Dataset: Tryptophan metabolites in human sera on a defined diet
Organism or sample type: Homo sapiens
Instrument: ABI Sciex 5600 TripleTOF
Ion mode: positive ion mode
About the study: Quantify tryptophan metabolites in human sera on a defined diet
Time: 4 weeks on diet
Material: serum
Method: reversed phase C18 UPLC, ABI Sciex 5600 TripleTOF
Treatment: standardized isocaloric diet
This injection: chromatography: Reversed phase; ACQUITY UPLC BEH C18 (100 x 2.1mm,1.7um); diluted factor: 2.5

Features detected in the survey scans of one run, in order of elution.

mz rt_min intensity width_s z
483.365 15.68 5.3e1 18 -
309.329 15.72 2.6e2 21 -
367.373 15.72 2.1e2 23 -
139.124 15.72 2.0e2 21 -
129.102 15.72 1.7e2 16 -
291.301 15.72 1.6e2 21 -
164.161 15.72 1.2e2 25 -
354.227 15.72 7.8e1 14 -
486.901 15.72 7.4e1 16 -
69.998 15.72 6.7e1 83 -
90.514 15.72 5.5e1 18 -
97.961 15.72 4.0e1 23 -
381.307 15.76 1.9e2 11 -
477.370 15.76 1.1e2 39 -
395.308 15.76 1.0e2 18 -
286.307 15.76 8.4e1 14 -
491.427 15.79 5.4e2 16 1
336.362 15.79 5.1e2 9 -
471.184 15.79 4.8e2 9 -
393.131 15.79 1.7e2 9 -
376.360 15.79 1.7e2 9 -
336.214 15.79 9.2e1 18 -
235.191 15.79 6.6e1 23 -
391.374 15.79 6.1e1 11 -
179.123 15.79 5.3e1 32 -
102.099 15.79 4.8e1 51 -
141.140 15.79 4.5e1 32 -
329.307 15.83 3.6e2 7 -
311.292 15.83 2.1e2 9 -
445.376 15.83 1.2e2 16 -
237.244 15.83 1.2e2 11 -
255.261 15.83 7.1e1 16 -
467.352 15.87 3.9e2 11 -
297.273 15.87 2.9e2 14 -
427.354 15.87 2.8e2 9 -
363.350 15.87 2.2e2 11 -
297.311 15.87 2.0e2 34 -
195.120 15.87 1.9e2 94 -
364.352 15.87 1.6e2 16 -
402.818 15.87 1.3e2 48 -
373.316 15.87 1.2e2 28 -
350.334 15.87 1.0e2 9 -
298.313 15.87 8.1e1 18 -
363.206 15.87 8.0e1 37 -
199.115 15.87 7.9e1 53 -
185.133 15.87 5.7e1 23 -
449.413 15.91 2.7e2 23 -
285.311 15.91 2.4e2 25 -
489.379 15.91 2.1e2 28 -
424.322 15.91 2.1e2 55 -
361.209 15.91 1.8e2 25 -
430.368 15.91 1.3e2 11 -
422.806 15.91 1.1e2 21 -
411.812 15.91 1.1e2 16 -
445.420 15.91 7.9e1 34 -
403.819 15.91 7.5e1 30 -
213.132 15.91 6.3e1 18 -
342.315 15.95 1.9e2 32 -
399.392 15.95 1.4e2 25 -
403.325 15.95 1.3e2 41 -
253.243 15.95 8.1e1 25 -
105.078 15.95 6.8e1 16 -
167.050 15.95 6.6e1 39 -
84.050 15.95 5.2e1 37 -
247.262 15.99 1.4e2 9 -
267.295 15.99 1.4e2 18 -
212.222 15.99 1.1e2 18 -
383.333 15.99 1.1e2 34 -
198.204 16.02 4.3e2 25 -
184.187 16.02 4.1e2 14 -
399.268 16.02 3.3e2 11 -
156.152 16.02 2.8e2 14 -
159.624 16.02 2.3e2 23 -
224.224 16.02 2.2e2 25 -
196.189 16.02 1.9e2 34 -
182.173 16.02 1.4e2 18 -
419.798 16.02 8.0e1 32 -
203.199 16.02 7.6e1 18 -
395.371 16.02 6.6e1 62 -
336.165 16.02 5.1e1 16 -
119.095 16.02 4.2e1 28 -
56.015 16.02 3.7e1 18 -
341.343 16.06 5.3e2 14 -
279.414 16.06 3.9e2 14 -
393.336 16.06 1.7e2 18 -
465.412 16.06 1.5e2 41 -
277.246 16.06 1.2e2 18 -
436.392 16.06 1.1e2 21 -
364.257 16.06 9.9e1 18 -
351.216 16.06 7.3e1 9 -
394.308 16.06 6.2e1 18 -
251.226 16.06 5.4e1 16 -
67.033 16.10 5.3e2 60 -
359.356 16.10 4.2e2 16 -
52.021 16.10 3.2e2 55 -
55.045 16.10 2.9e2 44 -
293.316 16.10 2.3e2 23 -
406.385 16.10 1.6e2 55 -
91.061 16.10 9.5e1 80 -
267.298 16.10 5.7e1 16 -
57.056 16.10 5.3e1 57 -
92.044 16.10 5.2e1 41 -
429.308 16.14 1.9e2 16 -
423.320 16.14 1.9e2 14 -
219.197 16.14 1.5e2 57 -
251.151 16.14 1.4e2 14 -
332.328 16.14 1.4e2 14 -
431.400 16.14 1.3e2 34 -
262.280 16.14 1.2e2 23 -
283.206 16.14 1.2e2 28 -
280.192 16.14 1.0e2 14 -
405.418 16.14 9.2e1 32 -
493.372 16.18 1.1e2 16 -
130.061 16.18 9.8e1 83 -
400.320 16.18 8.9e1 32 -
229.166 16.18 7.8e1 32 -
296.292 16.18 5.6e1 12 -
90.514 16.18 5.3e1 18 -
255.224 16.22 5.3e2 11 -
379.326 16.22 4.3e2 9 -
453.371 16.22 1.8e2 9 -
270.305 16.22 1.3e2 23 -
275.302 16.22 9.6e1 14 -
487.359 16.22 9.0e1 18 -
355.148 16.22 4.8e1 16 -
343.325 16.25 2.4e2 51 -
226.203 16.25 2.2e2 23 -
374.344 16.25 1.9e2 9 -
250.205 16.25 1.8e2 25 -
98.969 16.25 1.6e2 60 -
355.828 16.25 1.0e2 28 -
365.337 16.25 8.4e1 23 -
425.362 16.25 6.6e1 30 -
99.976 16.25 5.7e1 44 -
352.359 16.29 3.7e2 9 -
412.825 16.29 3.6e2 11 -
385.878 16.29 3.5e2 41 2
210.206 16.29 3.2e2 9 -
170.170 16.29 3.2e2 11 -
165.180 16.29 3.2e2 11 -
266.285 16.29 3.1e2 21 -
411.815 16.29 3.0e2 11 -
487.394 16.29 3.0e2 16 -
442.350 16.29 2.8e2 14 -
179.197 16.29 2.8e2 14 -
142.135 16.29 2.4e2 7 -
217.127 16.29 2.4e2 74 -
261.172 16.29 2.2e2 23 -
424.827 16.29 2.1e2 28 -
371.861 16.29 2.1e2 21 -
425.829 16.29 1.9e2 21 -
343.825 16.29 1.8e2 11 -
128.118 16.29 1.7e2 9 -
175.165 16.29 1.7e2 11 -
349.324 16.29 1.7e2 9 -
351.284 16.29 1.7e2 16 -
405.376 16.29 1.7e2 21 -
238.243 16.29 1.7e2 14 -
182.172 16.29 1.6e2 11 -
448.438 16.29 1.5e2 21 -
189.182 16.29 1.5e2 11 -
297.277 16.29 1.5e2 25 -
391.829 16.29 1.5e2 18 -
383.340 16.29 1.5e2 18 -
239.261 16.29 1.5e2 23 -
240.218 16.29 1.1e2 14 -
275.194 16.29 1.0e2 18 -
407.895 16.29 1.0e2 51 -
295.184 16.29 9.9e1 23 -
161.147 16.29 9.7e1 44 -
217.217 16.29 7.9e1 11 -
193.180 16.29 7.5e1 11 -
344.322 16.29 7.1e1 14 -
409.428 16.29 7.0e1 14 -
97.109 16.29 6.8e1 21 -
81.076 16.29 6.7e1 74 -
115.973 16.29 6.2e1 14 -
191.199 16.29 4.8e1 23 -
124.097 16.33 4.2e2 87 -
108.089 16.33 3.6e2 80 -
53.016 16.33 3.4e2 71 -
80.055 16.33 3.1e2 48 -
114.101 16.33 2.3e2 78 -
247.267 16.33 2.2e2 21 -
150.141 16.33 2.2e2 44 -
124.975 16.33 1.6e2 74 -
369.346 16.33 7.1e1 25 -
143.972 16.33 6.9e1 78 -
53.847 16.33 6.0e1 120 -
297.202 16.33 5.2e1 41 -
313.271 16.41 2.4e2 9 -
487.353 16.41 1.0e2 18 -
171.116 16.41 9.7e1 55 -
394.350 16.41 8.3e1 23 -
178.177 16.41 5.7e1 28 -
157.138 16.41 4.8e1 18 -
375.330 16.45 1.8e2 16 -
409.313 16.45 1.7e2 34 -
296.291 16.45 4.6e1 18 -
268.292 16.48 5.3e2 11 -
